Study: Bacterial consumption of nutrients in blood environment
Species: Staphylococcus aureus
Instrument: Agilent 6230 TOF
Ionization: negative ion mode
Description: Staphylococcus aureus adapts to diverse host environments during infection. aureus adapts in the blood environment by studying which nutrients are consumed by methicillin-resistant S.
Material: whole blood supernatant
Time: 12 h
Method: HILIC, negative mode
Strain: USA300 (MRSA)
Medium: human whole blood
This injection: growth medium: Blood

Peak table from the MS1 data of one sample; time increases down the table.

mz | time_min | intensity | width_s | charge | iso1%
223.040 | 3.28 | 5.8e3 | 11 | - | -
217.034 | 3.29 | 1.2e4 | 10 | - | -
187.005 | 3.29 | 1.1e4 | 24 | - | -
194.030 | 3.29 | 5.8e3 | 64 | - | -
284.967 | 3.31 | 9.7e3 | 19 | - | -
319.925 | 3.31 | 6.8e3 | 4 | - | -
177.039 | 3.31 | 6.0e3 | 15 | - | -
628.174 | 3.33 | 1.6e4 | 12 | 1 | 33
201.047 | 3.33 | 1.0e4 | 44 | - | -
70.946 | 3.33 | 8.3e3 | 93 | - | -
418.081 | 3.33 | 8.1e3 | 35 | - | -
203.045 | 3.33 | 7.5e3 | 11 | - | -
145.969 | 3.33 | 7.0e3 | 5 | - | -
72.943 | 3.33 | 6.6e3 | 75 | - | -
363.111 | 3.33 | 6.2e3 | 23 | - | -
147.024 | 3.34 | 1.2e4 | 23 | - | -
174.976 | 3.34 | 6.7e3 | 6 | - | -
823.553 | 3.36 | 1.7e4 | 14 | 1 | 60
232.940 | 3.36 | 1.1e4 | 97 | - | -
174.948 | 3.36 | 9.7e3 | 7 | - | -
190.020 | 3.36 | 7.5e3 | 27 | - | -
164.007 | 3.36 | 7.0e3 | 46 | - | -
499.309 | 3.36 | 5.9e3 | 73 | - | -
144.032 | 3.38 | 1.6e4 | 94 | - | -
250.057 | 3.38 | 1.1e4 | 23 | - | -
420.128 | 3.38 | 1.1e4 | 20 | - | -
247.042 | 3.38 | 9.6e3 | 15 | - | -
717.052 | 3.38 | 6.7e3 | 12 | - | -
198.069 | 3.38 | 5.9e3 | 47 | - | -
282.972 | 3.39 | 2.2e4 | 9 | - | -
721.096 | 3.39 | 1.7e4 | 16 | - | -
659.095 | 3.39 | 1.3e4 | 16 | - | -
221.902 | 3.39 | 1.2e4 | 67 | - | -
841.054 | 3.39 | 1.2e4 | 16 | - | -
566.157 | 3.39 | 1.2e4 | 14 | - | -
699.116 | 3.39 | 1.1e4 | 14 | - | -
214.009 | 3.39 | 1.0e4 | 14 | - | -
242.089 | 3.39 | 1.0e4 | 11 | - | -
819.071 | 3.39 | 9.7e3 | 17 | - | -
597.097 | 3.39 | 8.9e3 | 16 | - | -
